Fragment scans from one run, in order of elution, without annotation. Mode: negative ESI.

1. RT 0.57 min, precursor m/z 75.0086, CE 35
55.215;12 / 59.364;12 / 75.008;100

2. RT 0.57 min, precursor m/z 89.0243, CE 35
55.480;20 / 59.747;20 / 63.037;22 / 64.876;26 / 66.585;20 / 67.895;20 / 72.453;21 / 89.024;100

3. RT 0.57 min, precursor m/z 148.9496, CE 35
63.548;82 / 66.305;100 / 70.984;92 / 89.421;76 / 94.251;94 / 107.369;83 / 113.293;96 / 138.279;83

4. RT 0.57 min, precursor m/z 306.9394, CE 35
102.956;100 / 112.985;11

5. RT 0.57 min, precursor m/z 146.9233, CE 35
60.448;18 / 61.988;100 / 68.288;15 / 68.949;19 / 87.105;19

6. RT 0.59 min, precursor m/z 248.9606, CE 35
112.985;100

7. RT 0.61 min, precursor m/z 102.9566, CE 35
55.241;5 / 57.450;6 / 57.852;6 / 59.110;6 / 63.405;6 / 66.748;5 / 73.785;5 / 74.962;100 / 78.450;6 / 102.956;12

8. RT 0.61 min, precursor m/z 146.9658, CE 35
52.622;80 / 55.526;82 / 59.132;100 / 65.210;87 / 86.726;84 / 86.729;92 / 129.164;94 / 135.296;85 / 143.773;97

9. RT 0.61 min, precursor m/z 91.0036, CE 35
52.728;95 / 58.142;90 / 59.906;86 / 65.930;89 / 68.348;88 / 68.381;89 / 73.009;92 / 73.257;86 / 74.386;86 / 80.351;100

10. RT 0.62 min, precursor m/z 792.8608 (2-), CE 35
92.928;100 / 94.925;60 / 102.956;33 / 150.886;25 / 208.845;16 / 210.842;26 / 266.804;41 / 268.801;56 / 270.798;24 / 560.590;24

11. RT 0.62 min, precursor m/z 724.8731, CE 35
92.928;100 / 94.925;60 / 102.957;17 / 150.886;17 / 152.883;15 / 210.842;25 / 266.803;21 / 268.801;48 / 270.798;23 / 278.830;13

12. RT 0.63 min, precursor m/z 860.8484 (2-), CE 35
92.928;100 / 94.925;72 / 102.956;15 / 150.886;14 / 208.845;18 / 210.842;22 / 266.804;37 / 268.801;48 / 270.798;41 / 272.795;13

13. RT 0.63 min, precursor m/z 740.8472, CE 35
92.928;100 / 94.925;63 / 96.922;13 / 150.886;12 / 152.883;12 / 208.845;15 / 210.842;14 / 266.803;17 / 268.800;27 / 270.798;15

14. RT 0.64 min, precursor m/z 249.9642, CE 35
51.076;13 / 92.928;100 / 94.925;41 / 112.985;22 / 132.911;11 / 228.990;13

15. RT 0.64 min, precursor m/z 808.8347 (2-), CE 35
92.928;95 / 94.925;63 / 150.886;27 / 208.845;29 / 210.842;30 / 266.804;80 / 268.801;100 / 270.798;38 / 326.760;32 / 558.593;29

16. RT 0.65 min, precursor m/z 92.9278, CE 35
92.928;100

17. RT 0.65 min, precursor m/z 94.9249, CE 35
60.064;1 / 60.066;1 / 94.925;100

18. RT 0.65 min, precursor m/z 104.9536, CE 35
53.432;43 / 61.842;41 / 68.866;41 / 76.959;100 / 99.412;39

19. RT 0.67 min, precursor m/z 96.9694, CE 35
78.959;100 / 96.969;6

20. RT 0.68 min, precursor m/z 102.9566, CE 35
50.692;40 / 53.628;46 / 54.967;46 / 55.390;43 / 64.719;39 / 74.961;100 / 75.311;42 / 77.628;40 / 78.721;38 / 80.866;41

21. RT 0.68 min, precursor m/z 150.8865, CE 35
92.928;100

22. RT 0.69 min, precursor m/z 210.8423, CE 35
92.928;100 / 94.925;100

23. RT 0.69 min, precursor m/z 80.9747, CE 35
52.296;37 / 52.325;31 / 56.295;28 / 67.258;33 / 78.666;34 / 80.974;100

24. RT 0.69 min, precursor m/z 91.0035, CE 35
61.518;99 / 68.269;93 / 69.207;91 / 71.741;91 / 78.016;100

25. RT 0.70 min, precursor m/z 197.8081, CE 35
160.842;39 / 162.839;100 / 197.808;32

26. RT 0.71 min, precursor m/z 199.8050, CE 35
162.839;100 / 164.836;89 / 199.805;44

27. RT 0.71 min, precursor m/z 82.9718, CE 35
51.412;84 / 66.435;68 / 68.520;63 / 71.001;68 / 71.662;74 / 81.031;69 / 82.972;100

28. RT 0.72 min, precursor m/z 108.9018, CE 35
57.145;12 / 59.137;13 / 61.988;100 / 68.793;12 / 81.105;13

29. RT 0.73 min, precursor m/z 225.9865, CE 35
78.918;15 / 78.959;15 / 91.912;9 / 96.969;7 / 100.040;28 / 128.997;5 / 135.902;5 / 140.032;9 / 168.027;100 / 190.861;5

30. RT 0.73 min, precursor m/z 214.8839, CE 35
59.013;5 / 78.959;100 / 87.008;5 / 89.024;4 / 94.925;8 / 96.969;10 / 102.056;5 / 116.928;6 / 140.011;37 / 152.995;11

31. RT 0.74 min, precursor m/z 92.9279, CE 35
56.640;10 / 56.917;10 / 60.608;9 / 90.620;9 / 92.928;100

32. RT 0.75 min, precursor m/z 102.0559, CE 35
69.118;24 / 102.056;100

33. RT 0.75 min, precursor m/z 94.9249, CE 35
64.870;17 / 71.474;16 / 71.576;17 / 79.002;17 / 79.957;19 / 94.925;100

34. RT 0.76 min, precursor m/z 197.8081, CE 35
160.842;38 / 162.839;100 / 197.808;31

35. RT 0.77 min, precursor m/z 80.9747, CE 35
50.691;55 / 57.031;52 / 61.465;56 / 74.451;57 / 80.974;100

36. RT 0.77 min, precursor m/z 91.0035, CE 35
64.057;89 / 67.033;100 / 71.954;87 / 82.019;91

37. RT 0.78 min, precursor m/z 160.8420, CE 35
61.988;25 / 71.013;14 / 77.077;9 / 87.008;11 / 92.927;29 / 160.842;100

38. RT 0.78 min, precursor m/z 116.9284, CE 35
73.029;5 / 99.925;100 / 116.928;83

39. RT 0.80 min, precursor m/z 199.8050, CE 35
162.839;100 / 164.836;91 / 199.805;45

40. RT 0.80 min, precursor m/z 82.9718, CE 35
53.476;78 / 57.896;91 / 63.192;100

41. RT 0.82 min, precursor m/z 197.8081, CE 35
160.842;38 / 162.839;100 / 197.808;31

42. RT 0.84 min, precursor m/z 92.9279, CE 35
53.079;77 / 53.081;71 / 65.176;76 / 66.200;67 / 69.839;71 / 72.409;83 / 72.492;80 / 72.638;71 / 92.928;100

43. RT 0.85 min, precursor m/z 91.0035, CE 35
52.082;100 / 64.060;96 / 67.101;82 / 72.946;93

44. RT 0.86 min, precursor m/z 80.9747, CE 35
55.109;83 / 56.710;100 / 59.092;85 / 66.245;72 / 67.816;92 / 68.709;86

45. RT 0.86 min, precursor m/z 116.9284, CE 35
73.029;5 / 99.925;100 / 116.928;78

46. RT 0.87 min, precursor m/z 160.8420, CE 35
80.019;10 / 92.928;18 / 98.904;10 / 105.881;14 / 160.842;100

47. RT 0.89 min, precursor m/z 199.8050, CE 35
96.969;4 / 162.839;100 / 164.836;94 / 199.805;48

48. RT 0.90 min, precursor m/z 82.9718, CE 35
51.084;100 / 51.128;93 / 52.995;85 / 53.826;88 / 65.752;89 / 67.098;84 / 72.793;78 / 73.269;79 / 76.987;90 / 81.424;87

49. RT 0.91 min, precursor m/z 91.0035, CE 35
65.692;100 / 69.600;97

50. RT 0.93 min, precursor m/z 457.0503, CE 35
78.959;52 / 96.969;31 / 133.014;7 / 138.980;5 / 211.001;10 / 322.044;5 / 323.028;100

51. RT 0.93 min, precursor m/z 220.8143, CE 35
80.007;7 / 80.079;7 / 84.987;8 / 149.986;9 / 150.005;8 / 150.013;9 / 153.066;7 / 156.876;7 / 158.988;7 / 162.839;100

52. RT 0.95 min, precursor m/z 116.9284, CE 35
73.029;6 / 99.925;100 / 116.928;73

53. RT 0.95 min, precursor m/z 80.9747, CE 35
57.027;98 / 68.301;100

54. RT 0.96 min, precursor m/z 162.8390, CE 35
57.041;17 / 57.867;16 / 60.322;17 / 63.790;18 / 81.287;20 / 81.517;18 / 90.112;18 / 109.488;18 / 127.310;18 / 162.839;100

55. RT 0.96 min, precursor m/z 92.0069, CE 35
60.161;83 / 61.734;78 / 65.558;81 / 66.227;83 / 66.436;100 / 69.105;81

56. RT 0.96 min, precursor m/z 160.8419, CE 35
53.901;14 / 59.999;13 / 129.880;16 / 133.909;15 / 160.842;100

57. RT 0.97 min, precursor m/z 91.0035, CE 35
51.779;89 / 52.734;97 / 62.650;90 / 68.827;98 / 85.811;100

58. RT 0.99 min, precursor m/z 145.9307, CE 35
57.034;66 / 61.988;45 / 62.958;30 / 74.024;74 / 76.077;30 / 93.946;29 / 101.024;100 / 102.056;85

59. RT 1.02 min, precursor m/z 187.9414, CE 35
61.988;41 / 78.975;9 / 111.019;10 / 125.873;11 / 141.868;100 / 149.985;9 / 150.002;17 / 150.010;10 / 159.878;20 / 181.891;9

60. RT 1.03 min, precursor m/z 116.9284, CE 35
73.029;6 / 99.925;100 / 116.928;74

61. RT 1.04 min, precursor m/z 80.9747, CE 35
51.096;86 / 51.104;82 / 52.406;91 / 53.384;87 / 55.422;95 / 59.124;89 / 59.866;85 / 62.116;84 / 63.088;100 / 71.391;88

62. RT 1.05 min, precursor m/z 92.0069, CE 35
62.971;77 / 78.113;90 / 83.031;100 / 84.067;96

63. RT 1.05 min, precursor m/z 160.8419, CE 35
68.982;18 / 73.175;17 / 95.457;18 / 114.726;17 / 130.223;18 / 130.409;21 / 143.890;17 / 160.842;100

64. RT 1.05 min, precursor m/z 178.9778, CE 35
52.992;10 / 90.998;100 / 94.895;12 / 94.992;12 / 134.987;80 / 140.044;12 / 149.991;17 / 176.804;11 / 178.977;14

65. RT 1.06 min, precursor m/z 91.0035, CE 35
54.836;92 / 56.349;100 / 63.264;90

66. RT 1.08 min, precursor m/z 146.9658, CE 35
61.988;100

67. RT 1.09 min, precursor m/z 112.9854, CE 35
68.995;100

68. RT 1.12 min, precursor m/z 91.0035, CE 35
55.315;77 / 65.519;81 / 68.240;83 / 78.563;100

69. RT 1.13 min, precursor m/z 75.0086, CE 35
57.844;11 / 75.008;100

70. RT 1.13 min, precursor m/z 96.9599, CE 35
78.959;100 / 79.957;27 / 96.960;58

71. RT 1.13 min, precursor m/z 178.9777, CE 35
65.979;13 / 78.995;8 / 90.998;91 / 127.048;9 / 134.988;100 / 161.109;9

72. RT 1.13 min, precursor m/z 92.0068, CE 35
58.291;94 / 77.140;100

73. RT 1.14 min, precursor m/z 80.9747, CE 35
51.425;91 / 54.247;96 / 58.292;91 / 65.349;100 / 72.239;88

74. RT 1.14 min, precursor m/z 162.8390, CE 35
50.481;26 / 51.144;25 / 59.734;29 / 63.106;26 / 79.690;26 / 104.177;28 / 115.307;27 / 146.537;24 / 160.694;28 / 162.839;100

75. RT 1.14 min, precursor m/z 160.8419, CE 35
53.993;24 / 61.988;31 / 96.964;25 / 135.138;29 / 160.842;100

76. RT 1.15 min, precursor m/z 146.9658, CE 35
61.988;100

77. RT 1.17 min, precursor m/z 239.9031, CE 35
55.090;93 / 56.726;92 / 63.143;86 / 96.240;89 / 103.486;94 / 121.687;100 / 124.819;96 / 124.943;89 / 132.824;97 / 227.706;89

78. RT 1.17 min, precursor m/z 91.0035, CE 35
55.008;88 / 73.062;100 / 77.076;90 / 86.988;96

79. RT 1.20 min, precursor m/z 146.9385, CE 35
61.988;100

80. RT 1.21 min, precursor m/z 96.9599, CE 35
78.959;100 / 79.957;32 / 96.960;63

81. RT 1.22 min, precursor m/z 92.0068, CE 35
55.520;83 / 79.764;100 / 87.384;90

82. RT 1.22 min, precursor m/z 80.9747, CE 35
51.059;83 / 53.237;88 / 54.795;95 / 55.514;81 / 65.992;97 / 69.522;100 / 72.500;99

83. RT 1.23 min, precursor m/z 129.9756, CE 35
61.988;100

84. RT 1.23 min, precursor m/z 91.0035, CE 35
50.318;74 / 50.509;91 / 56.584;100 / 63.028;99 / 68.346;87 / 71.760;98 / 85.824;91

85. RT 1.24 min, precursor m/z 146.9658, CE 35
61.988;100

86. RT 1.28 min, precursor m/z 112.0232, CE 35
56.359;92 / 58.462;94 / 60.304;91 / 63.175;90 / 63.326;91 / 64.282;95 / 69.179;90 / 76.114;94 / 87.267;94 / 88.395;100

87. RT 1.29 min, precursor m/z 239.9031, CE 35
54.584;37 / 54.942;32 / 55.470;33 / 65.290;37 / 84.117;36 / 89.151;35 / 97.527;34 / 134.538;37 / 173.543;100 / 228.040;43

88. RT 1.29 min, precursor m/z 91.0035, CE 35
52.623;82 / 54.396;83 / 56.568;97 / 57.187;89 / 60.222;93 / 60.621;78 / 66.814;87 / 85.090;100

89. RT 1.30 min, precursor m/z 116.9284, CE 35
73.029;6 / 99.925;100 / 116.928;68

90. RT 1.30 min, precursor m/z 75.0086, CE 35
75.008;100

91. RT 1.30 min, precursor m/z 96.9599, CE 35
78.959;100 / 79.957;35 / 96.960;72

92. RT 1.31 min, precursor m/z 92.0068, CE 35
51.019;91 / 53.956;83 / 62.903;98 / 65.902;100 / 65.996;93 / 77.042;85

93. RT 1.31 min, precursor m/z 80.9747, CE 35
54.265;97 / 75.522;92 / 78.916;100

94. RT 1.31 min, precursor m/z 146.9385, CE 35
61.988;100

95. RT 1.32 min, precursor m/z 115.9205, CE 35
55.476;50 / 60.449;44 / 63.129;42 / 72.646;51 / 83.392;39 / 99.925;100

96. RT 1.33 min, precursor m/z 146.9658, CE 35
61.988;100

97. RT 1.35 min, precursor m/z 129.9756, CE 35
61.988;100

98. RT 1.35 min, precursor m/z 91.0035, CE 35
50.551;89 / 52.543;77 / 59.271;100 / 63.113;78 / 68.263;79 / 77.301;89

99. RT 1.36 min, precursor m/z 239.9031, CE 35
75.002;76 / 76.003;100 / 138.038;90 / 141.067;100 / 189.223;83

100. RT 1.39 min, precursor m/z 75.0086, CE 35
55.070;10 / 57.597;10 / 58.604;11 / 75.008;100

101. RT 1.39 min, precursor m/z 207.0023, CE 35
61.988;100 / 75.003;17 / 101.940;10 / 117.935;6 / 118.993;23 / 122.024;4 / 125.873;4 / 127.870;11 / 162.839;5 / 162.983;25

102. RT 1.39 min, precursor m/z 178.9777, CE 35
51.042;13 / 51.996;10 / 66.929;10 / 72.928;11 / 83.979;13 / 90.998;91 / 94.993;13 / 132.984;10 / 134.988;100

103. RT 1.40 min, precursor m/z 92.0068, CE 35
58.785;98 / 61.234;100 / 70.084;94 / 72.987;97

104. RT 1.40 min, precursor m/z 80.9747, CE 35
51.135;100 / 51.473;94 / 55.493;99 / 57.824;100 / 59.011;90 / 75.385;86

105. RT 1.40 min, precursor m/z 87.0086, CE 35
51.075;96 / 52.972;79 / 53.028;81 / 56.054;80 / 56.067;93 / 66.024;76 / 73.980;78 / 76.878;80 / 80.037;100 / 87.008;77

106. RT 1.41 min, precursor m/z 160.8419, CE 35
56.570;39 / 104.986;43 / 117.049;40 / 160.842;100

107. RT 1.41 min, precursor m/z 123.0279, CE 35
65.940;87 / 78.035;100 / 95.891;80 / 123.028;94

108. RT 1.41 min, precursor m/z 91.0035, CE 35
52.567;79 / 52.596;100 / 67.034;87 / 71.262;82 / 73.243;82 / 75.604;86 / 80.287;88

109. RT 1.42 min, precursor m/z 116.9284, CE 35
73.029;5 / 99.925;100 / 116.928;71

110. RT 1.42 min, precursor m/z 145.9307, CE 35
50.349;72 / 57.034;100 / 78.127;69 / 90.272;83

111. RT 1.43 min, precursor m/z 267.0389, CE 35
65.057;8 / 66.016;8 / 78.034;15 / 79.870;9 / 122.024;100 / 132.112;8 / 152.107;8 / 179.975;12 / 220.845;9 / 221.842;75

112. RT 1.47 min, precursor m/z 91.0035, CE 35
53.551;85 / 57.282;91 / 62.589;85 / 63.031;78 / 79.375;100

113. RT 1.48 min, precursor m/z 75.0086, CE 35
50.475;9 / 50.901;10 / 50.965;9 / 72.510;10 / 75.008;100

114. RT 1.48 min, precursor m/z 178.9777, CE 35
71.167;11 / 76.578;10 / 77.740;11 / 80.829;12 / 90.998;93 / 124.402;11 / 134.988;100 / 150.798;10 / 159.429;10 / 178.977;21

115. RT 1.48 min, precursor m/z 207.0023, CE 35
61.988;100 / 73.946;22 / 75.003;51 / 101.940;44 / 117.935;21 / 118.993;100 / 125.873;41 / 127.870;67 / 162.839;31 / 162.983;80

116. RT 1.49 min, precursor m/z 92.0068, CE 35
51.949;84 / 56.022;78 / 82.011;100 / 84.038;96

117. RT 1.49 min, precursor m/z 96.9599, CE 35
78.959;97 / 79.957;46 / 96.960;100

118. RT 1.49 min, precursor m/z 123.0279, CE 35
55.457;92 / 56.798;91 / 60.808;85 / 69.561;99 / 78.709;98 / 83.965;91 / 91.072;88 / 95.410;93 / 100.169;100 / 104.678;87

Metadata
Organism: Vibrio cholerae
MS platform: Thermo Fusion Orbitrap
Strain: N16961 background
Method: rp neg
Material: bacterial cells
Run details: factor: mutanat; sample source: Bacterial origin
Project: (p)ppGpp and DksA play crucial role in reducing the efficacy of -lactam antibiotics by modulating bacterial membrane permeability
